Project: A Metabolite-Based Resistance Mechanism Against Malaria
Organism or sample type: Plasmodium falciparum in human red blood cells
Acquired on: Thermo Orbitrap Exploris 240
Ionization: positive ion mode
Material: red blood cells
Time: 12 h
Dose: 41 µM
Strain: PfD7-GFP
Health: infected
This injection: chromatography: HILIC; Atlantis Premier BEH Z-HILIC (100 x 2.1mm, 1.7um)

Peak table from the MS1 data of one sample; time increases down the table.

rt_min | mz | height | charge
4.95 | 60.044 | 4.5e5 | -
4.95 | 118.086 | 3.1e5 | -
4.95 | 243.170 | 8.6e4 | -
4.95 | 282.181 | 7.1e4 | -
4.95 | 172.101 | 6.6e4 | -
4.97 | 206.127 | 3.3e5 | 1
4.97 | 205.120 | 1.8e5 | -
4.97 | 106.086 | 1.1e5 | -
4.98 | 315.075 | 1.2e5 | -
4.98 | 319.222 | 6.9e4 | -
5.00 | 60.044 | 4.3e5 | -
5.00 | 204.130 | 1.9e5 | -
5.00 | 85.028 | 8.1e4 | -
5.00 | 353.100 | 7.3e4 | -
5.01 | 204.118 | 3.4e5 | -
5.06 | 204.128 | 3.4e5 | -
5.06 | 195.122 | 3.0e5 | -
5.06 | 241.126 | 1.1e5 | -
5.06 | 769.251 | 8.7e4 | 1
5.08 | 132.097 | 2.5e5 | -
5.08 | 173.128 | 9.6e4 | -
5.09 | 79.021 | 5.6e5 | -
5.09 | 76.039 | 3.3e5 | -
5.09 | 275.053 | 1.1e5 | -
5.11 | 92.110 | 5.5e5 | -
5.11 | 158.117 | 3.1e5 | -
5.11 | 461.358 | 2.1e5 | 1
5.11 | 754.287 | 9.3e4 | -
5.11 | 745.274 | 8.9e4 | -
5.12 | 319.115 | 1.3e5 | -
5.12 | 794.546 | 7.0e4 | -
5.12 | 341.097 | 6.7e4 | -
5.14 | 133.099 | 2.4e5 | -
5.14 | 212.106 | 1.1e5 | -
5.14 | 269.088 | 8.7e4 | -
5.15 | 132.105 | 4.9e5 | -
5.15 | 138.115 | 2.1e5 | -
5.15 | 234.027 | 1.1e5 | -
5.15 | 139.122 | 9.7e4 | -
5.15 | 447.202 | 7.6e4 | -
5.17 | 132.107 | 1.7e5 | -
5.17 | 307.043 | 1.4e5 | -
5.17 | 132.095 | 1.3e5 | -
5.18 | 243.279 | 7.5e4 | -
5.23 | 173.136 | 8.4e4 | -
5.25 | 118.086 | 3.0e5 | -
5.25 | 184.985 | 2.5e5 | -
5.25 | 194.117 | 1.5e5 | -
5.25 | 700.136 | 9.7e4 | -
5.26 | 144.102 | 4.3e5 | -
5.26 | 122.071 | 1.2e5 | -
5.26 | 100.112 | 1.1e5 | -
5.26 | 201.131 | 8.3e4 | -
5.28 | 195.122 | 4.3e5 | -
5.28 | 209.091 | 8.7e4 | -
5.31 | 159.149 | 1.5e5 | -
5.31 | 374.301 | 1.1e5 | 1
5.31 | 202.143 | 9.3e4 | -
5.31 | 707.489 | 7.7e4 | 1
5.32 | 194.117 | 1.8e5 | -
5.35 | 195.122 | 3.7e5 | -
5.38 | 79.021 | 5.4e5 | -
5.38 | 144.047 | 1.1e5 | -
5.38 | 262.085 | 7.4e4 | -
5.40 | 542.206 | 7.8e4 | -
5.42 | 217.154 | 7.9e4 | -
5.42 | 260.106 | 7.1e4 | -
5.43 | 195.122 | 3.2e5 | -
5.45 | 144.098 | 2.0e5 | -
5.45 | 260.124 | 1.2e5 | -
5.46 | 188.139 | 3.4e5 | -
5.46 | 144.097 | 1.7e5 | -
5.49 | 83.060 | 2.2e5 | -
5.52 | 76.039 | 3.0e5 | -
5.52 | 195.122 | 2.9e5 | -
5.52 | 133.099 | 1.8e5 | -
5.52 | 266.110 | 9.2e4 | -
5.54 | 116.082 | 7.8e4 | -
5.56 | 79.021 | 4.2e5 | -
5.56 | 222.089 | 6.7e4 | -
5.57 | 144.047 | 1.2e5 | -
5.57 | 265.120 | 1.0e5 | -
5.57 | 268.110 | 9.1e4 | -
5.57 | 794.546 | 7.5e4 | -
5.59 | 92.110 | 6.3e5 | -
5.59 | 138.115 | 2.2e5 | -
5.59 | 69.070 | 2.1e5 | -
5.59 | 319.115 | 1.1e5 | -
5.59 | 259.047 | 8.0e4 | -
5.60 | 175.086 | 2.1e5 | -
5.60 | 265.102 | 9.1e4 | -
5.60 | 447.202 | 8.6e4 | -
5.62 | 188.139 | 4.8e5 | -
5.62 | 754.286 | 7.8e4 | -
5.63 | 408.205 | 5.6e5 | 1
5.63 | 144.098 | 5.1e5 | -
5.63 | 122.071 | 4.1e5 | 1
5.63 | 90.055 | 1.8e5 | -
5.63 | 132.106 | 1.6e5 | -
5.63 | 266.119 | 1.2e5 | 1
5.63 | 132.108 | 8.7e4 | -
5.63 | 134.108 | 8.6e4 | -
5.63 | 244.092 | 7.7e4 | -
5.63 | 281.029 | 7.6e4 | -
5.65 | 133.099 | 1.9e5 | -
5.65 | 266.108 | 1.5e5 | -
5.66 | 144.106 | 4.1e5 | -
5.66 | 79.021 | 3.9e5 | -
5.66 | 447.255 | 2.2e5 | 1
5.66 | 144.048 | 1.1e5 | -
5.68 | 188.139 | 4.7e5 | -
5.68 | 118.086 | 4.6e5 | -
5.68 | 276.101 | 3.7e5 | -
5.68 | 279.133 | 3.4e5 | 1
5.68 | 145.099 | 2.5e5 | 1
5.68 | 759.269 | 1.5e5 | 1
5.69 | 171.149 | 2.8e5 | -
5.69 | 309.118 | 1.9e5 | 1
5.69 | 267.127 | 1.2e5 | -
5.71 | 166.083 | 2.1e5 | -
5.71 | 265.104 | 6.8e4 | -
5.72 | 195.122 | 3.3e5 | -
5.72 | 274.122 | 8.1e4 | -
5.72 | 374.301 | 8.0e4 | -
5.72 | 144.108 | 6.9e4 | -
5.74 | 188.139 | 5.3e5 | 1
5.76 | 360.198 | 3.0e5 | -
5.76 | 329.207 | 9.6e4 | -
5.77 | 83.060 | 2.0e5 | -
5.77 | 113.107 | 1.8e5 | -
5.79 | 111.091 | 4.1e5 | -
5.79 | 178.086 | 9.2e4 | -
5.80 | 194.117 | 3.0e5 | -
5.82 | 186.112 | 5.8e5 | 1
5.82 | 164.128 | 1.4e5 | -
5.82 | 233.078 | 7.6e4 | -
5.85 | 195.122 | 4.0e5 | -
5.86 | 362.222 | 7.4e4 | -
5.86 | 118.102 | 7.0e4 | -
5.88 | 156.042 | 6.0e5 | -
5.88 | 355.120 | 4.6e5 | -
5.88 | 194.117 | 3.3e5 | -
5.88 | 520.250 | 1.7e5 | -
5.88 | 261.180 | 1.7e5 | -
5.89 | 636.334 | 7.2e4 | -
5.91 | 140.068 | 1.7e5 | -
5.93 | 79.021 | 3.1e5 | -
5.94 | 303.191 | 5.7e5 | 1
5.94 | 83.060 | 2.2e5 | -
5.94 | 164.128 | 1.6e5 | 1
5.97 | 162.123 | 5.0e5 | -
5.97 | 188.128 | 4.8e5 | -
5.97 | 140.068 | 2.3e5 | -
5.99 | 361.219 | 4.8e5 | -
5.99 | 146.092 | 2.9e5 | -
5.99 | 356.115 | 2.5e5 | -
5.99 | 471.195 | 1.6e5 | -
5.99 | 733.254 | 1.3e5 | 1
6.00 | 179.004 | 3.3e5 | -
6.00 | 433.240 | 1.7e5 | -
6.00 | 653.296 | 1.2e5 | 1
6.00 | 508.002 | 8.4e4 | -
6.00 | 669.270 | 7.0e4 | -
6.02 | 184.133 | 5.3e5 | -
6.02 | 346.233 | 2.5e5 | -
6.02 | 150.058 | 1.5e5 | -
6.02 | 455.221 | 1.3e5 | -
6.03 | 299.134 | 4.1e5 | 1
6.03 | 119.083 | 3.6e5 | 1
6.03 | 257.147 | 1.6e5 | 1
6.03 | 317.158 | 1.1e5 | -
6.03 | 230.151 | 8.3e4 | -
6.05 | 118.082 | 6.1e5 | -
6.05 | 358.233 | 1.8e5 | 1
6.05 | 273.121 | 1.2e5 | -
6.05 | 229.162 | 6.6e4 | -
6.06 | 176.128 | 5.5e5 | -
6.06 | 184.090 | 3.2e5 | 1
6.06 | 118.103 | 1.3e5 | -
6.06 | 185.136 | 6.9e4 | -
6.10 | 118.090 | 3.1e5 | -
6.11 | 156.042 | 5.3e5 | -
6.11 | 118.090 | 1.9e5 | -
6.11 | 118.092 | 1.5e5 | -
6.13 | 120.091 | 2.6e5 | -
6.16 | 177.134 | 2.4e5 | 1
6.16 | 88.075 | 1.8e5 | -
6.17 | 150.112 | 3.6e5 | -
6.17 | 113.107 | 2.6e5 | -
6.17 | 100.112 | 1.1e5 | -
6.19 | 383.138 | 5.1e5 | 1
6.19 | 172.133 | 1.4e5 | -
6.19 | 241.146 | 7.9e4 | -
6.22 | 162.076 | 9.1e4 | -
6.22 | 494.811 | 7.4e4 | -
6.23 | 60.055 | 1.1e5 | -
6.23 | 614.271 | 1.0e5 | 1
6.25 | 171.149 | 2.4e5 | -
6.25 | 88.075 | 2.2e5 | -
6.25 | 133.031 | 1.8e5 | -
6.25 | 138.048 | 9.2e4 | -
6.25 | 212.106 | 8.0e4 | -
6.25 | 158.068 | 8.0e4 | -
6.25 | 104.053 | 7.8e4 | -
6.25 | 190.143 | 7.3e4 | -
6.28 | 72.081 | 1.6e5 | -
6.28 | 203.223 | 1.1e5 | -
6.30 | 174.112 | 7.1e4 | -
6.31 | 241.148 | 1.1e5 | -
6.33 | 145.133 | 1.1e5 | 1
6.34 | 171.149 | 2.4e5 | -
6.34 | 145.108 | 7.6e4 | -
6.36 | 113.107 | 3.1e5 | -
6.36 | 114.066 | 2.3e5 | -
6.36 | 146.113 | 1.6e5 | -
6.36 | 148.121 | 1.2e5 | 1
6.37 | 88.075 | 2.2e5 | -
6.37 | 83.060 | 2.1e5 | -
6.39 | 195.122 | 4.0e5 | -
6.39 | 75.100 | 1.6e5 | -
6.39 | 147.114 | 1.2e5 | -
6.39 | 112.095 | 1.0e5 | -
6.39 | 87.044 | 6.7e4 | -
6.43 | 194.117 | 4.5e5 | -
6.43 | 251.069 | 4.1e5 | 1
6.43 | 186.112 | 1.3e5 | -
6.45 | 189.131 | 5.8e5 | 1
6.45 | 146.122 | 1.2e5 | -
6.45 | 148.124 | 8.3e4 | -
6.47 | 113.107 | 2.9e5 | -
6.47 | 90.055 | 1.5e5 | -
6.48 | 223.031 | 1.3e5 | 1
6.51 | 144.102 | 3.3e5 | -
6.51 | 171.149 | 2.3e5 | -
6.54 | 186.112 | 2.8e5 | 1
6.56 | 115.086 | 9.4e4 | -
6.57 | 393.338 | 9.7e4 | -
6.59 | 240.180 | 1.1e5 | -
6.59 | 375.321 | 9.2e4 | -
6.60 | 88.075 | 2.5e5 | -
6.62 | 130.159 | 3.4e5 | -
6.62 | 144.102 | 2.7e5 | -
6.64 | 194.117 | 5.0e5 | -
6.64 | 184.985 | 2.9e5 | -
6.67 | 113.107 | 3.2e5 | -
6.67 | 241.162 | 1.1e5 | -
6.68 | 241.148 | 1.3e5 | -
6.68 | 242.152 | 1.2e5 | -
6.68 | 374.301 | 1.1e5 | -
6.68 | 230.113 | 9.1e4 | -
6.68 | 388.316 | 7.4e4 | -
6.70 | 202.143 | 7.0e4 | -
6.71 | 123.103 | 2.4e5 | -
6.71 | 199.180 | 1.4e5 | -
6.71 | 212.106 | 1.3e5 | -
6.73 | 278.116 | 1.5e5 | 1
6.73 | 100.112 | 1.5e5 | -
6.73 | 341.012 | 8.1e4 | -
6.74 | 64.016 | 1.3e5 | -
6.74 | 651.144 | 9.8e4 | -
6.76 | 88.075 | 3.0e5 | -
6.76 | 168.069 | 2.3e5 | 1
6.76 | 161.100 | 1.4e5 | -
6.77 | 148.097 | 1.3e5 | -
6.79 | 174.013 | 9.9e4 | -
6.79 | 189.987 | 9.0e4 | -
6.81 | 198.052 | 3.8e5 | -
6.81 | 194.117 | 3.1e5 | -
6.81 | 83.060 | 1.9e5 | -
6.82 | 76.094 | 3.8e5 | -
6.82 | 148.097 | 1.2e5 | -
6.84 | 188.128 | 2.1e5 | -
6.84 | 202.053 | 1.9e5 | -
6.84 | 447.342 | 7.9e4 | -
6.85 | 88.075 | 3.2e5 | -
6.85 | 185.983 | 2.9e5 | -
6.85 | 220.011 | 7.7e4 | -
6.87 | 113.107 | 2.8e5 | -
6.87 | 733.254 | 1.6e5 | 1
6.87 | 160.092 | 7.4e4 | -
6.88 | 76.094 | 6.0e5 | -
6.88 | 116.070 | 1.7e5 | -
6.88 | 122.099 | 1.1e5 | -
6.88 | 101.059 | 1.0e5 | -
6.88 | 334.082 | 6.7e4 | -
6.90 | 194.117 | 2.9e5 | -
6.90 | 174.112 | 2.4e5 | -
6.90 | 64.016 | 2.0e5 | -
6.90 | 84.081 | 1.9e5 | -
6.90 | 119.083 | 8.8e4 | -
6.90 | 100.075 | 7.7e4 | -
6.91 | 276.155 | 2.1e5 | 1
6.91 | 230.113 | 1.2e5 | -
6.91 | 174.050 | 1.0e5 | -
6.91 | 328.138 | 8.1e4 | -
6.91 | 162.050 | 6.6e4 | -
6.93 | 160.099 | 2.1e5 | 1
6.93 | 244.111 | 1.0e5 | -
6.94 | 219.145 | 8.1e4 | -
6.96 | 88.075 | 3.9e5 | 1
6.96 | 162.112 | 3.6e5 | -
6.96 | 204.134 | 3.2e5 | 1
6.97 | 218.150 | 3.0e5 | 1
6.97 | 70.065 | 2.6e5 | -
6.97 | 115.123 | 2.2e5 | 1
6.97 | 221.092 | 1.2e5 | -
6.99 | 83.060 | 2.0e5 | -
6.99 | 100.112 | 1.5e5 | -
7.00 | 162.112 | 5.1e5 | -
7.00 | 185.128 | 1.3e5 | -
7.00 | 362.228 | 8.5e4 | -
7.02 | 225.121 | 1.6e5 | -
7.02 | 106.086 | 1.3e5 | -
7.04 | 74.078 | 2.0e5 | -
7.04 | 186.981 | 1.3e5 | -
7.04 | 241.146 | 9.1e4 | -
7.07 | 175.144 | 5.5e5 | 1
7.07 | 200.128 | 2.3e5 | -
7.08 | 175.115 | 4.4e5 | 1
7.08 | 184.985 | 2.9e5 | -
7.10 | 237.087 | 2.5e5 | 1
7.11 | 158.092 | 2.7e5 | 1
7.11 | 64.016 | 2.1e5 | -
7.11 | 71.068 | 1.5e5 | -
7.11 | 208.063 | 1.4e5 | -
7.11 | 146.081 | 1.1e5 | -
7.13 | 120.084 | 3.1e5 | -
7.13 | 117.067 | 2.0e5 | -
7.13 | 731.238 | 1.8e5 | 1
7.14 | 170.970 | 2.8e5 | -
7.14 | 160.034 | 2.2e5 | -
7.14 | 283.132 | 1.2e5 | -
7.14 | 186.943 | 1.2e5 | -
7.14 | 116.075 | 9.4e4 | -
7.14 | 425.096 | 7.3e4 | -
7.14 | 278.116 | 7.2e4 | -
7.14 | 287.053 | 6.8e4 | -
7.16 | 64.016 | 2.2e5 | -
7.16 | 601.318 | 1.2e5 | 1
7.16 | 294.154 | 1.1e5 | -
7.16 | 176.008 | 1.0e5 | -
7.16 | 116.076 | 8.3e4 | -
7.16 | 138.052 | 7.0e4 | -
7.17 | 132.102 | 6.0e5 | -
7.17 | 116.074 | 2.1e5 | -
7.22 | 113.107 | 3.7e5 | 1
7.22 | 171.149 | 2.0e5 | -
7.22 | 241.161 | 1.3e5 | -
7.25 | 170.117 | 1.0e5 | -
7.25 | 375.321 | 8.7e4 | -
7.27 | 115.123 | 3.0e5 | -
7.27 | 182.165 | 1.2e5 | -
7.27 | 284.206 | 1.1e5 | -
7.28 | 146.117 | 5.8e5 | 1
7.30 | 84.911 | 2.0e5 | -
7.33 | 171.149 | 2.1e5 | -
7.33 | 184.094 | 1.6e5 | 1
7.33 | 240.180 | 1.3e5 | -
7.33 | 86.096 | 1.2e5 | -
7.33 | 163.109 | 6.7e4 | -
7.35 | 194.117 | 5.1e5 | -
7.35 | 86.908 | 5.0e5 | -
7.36 | 114.066 | 2.2e5 | -
7.36 | 217.104 | 1.0e5 | -
7.36 | 102.091 | 7.4e4 | -
7.38 | 130.159 | 3.3e5 | 1
7.38 | 184.180 | 1.7e5 | -
7.38 | 100.112 | 1.4e5 | -
7.38 | 114.091 | 1.2e5 | -
7.38 | 494.811 | 1.1e5 | -
7.38 | 117.138 | 9.1e4 | -
7.39 | 219.097 | 3.4e5 | 1
7.39 | 64.016 | 2.0e5 | -
7.39 | 143.154 | 1.0e5 | -
7.41 | 215.139 | 3.3e5 | 1
7.41 | 88.075 | 2.7e5 | 1
7.41 | 157.133 | 6.7e4 | -
7.42 | 113.107 | 4.3e5 | -
7.42 | 115.123 | 3.4e5 | -
7.44 | 102.127 | 1.7e5 | -
7.44 | 112.095 | 9.6e4 | -
7.44 | 144.138 | 7.5e4 | -
7.45 | 139.123 | 3.1e5 | -
7.45 | 305.148 | 2.7e5 | -
7.45 | 182.081 | 2.2e5 | -
7.47 | 146.165 | 2.6e5 | -
7.47 | 79.989 | 1.2e5 | -
7.47 | 70.065 | 9.3e4 | -
7.47 | 74.098 | 7.2e4 | -
7.47 | 210.196 | 7.1e4 | -
7.48 | 368.219 | 2.0e5 | 1
7.48 | 230.151 | 1.9e5 | -
7.48 | 189.052 | 1.4e5 | -
7.48 | 102.091 | 8.8e4 | -
7.50 | 233.078 | 4.1e5 | 1
7.50 | 103.039 | 2.4e5 | -
7.50 | 140.994 | 9.1e4 | -
7.50 | 163.109 | 8.2e4 | -
7.50 | 351.071 | 7.9e4 | -
7.50 | 266.151 | 7.5e4 | -
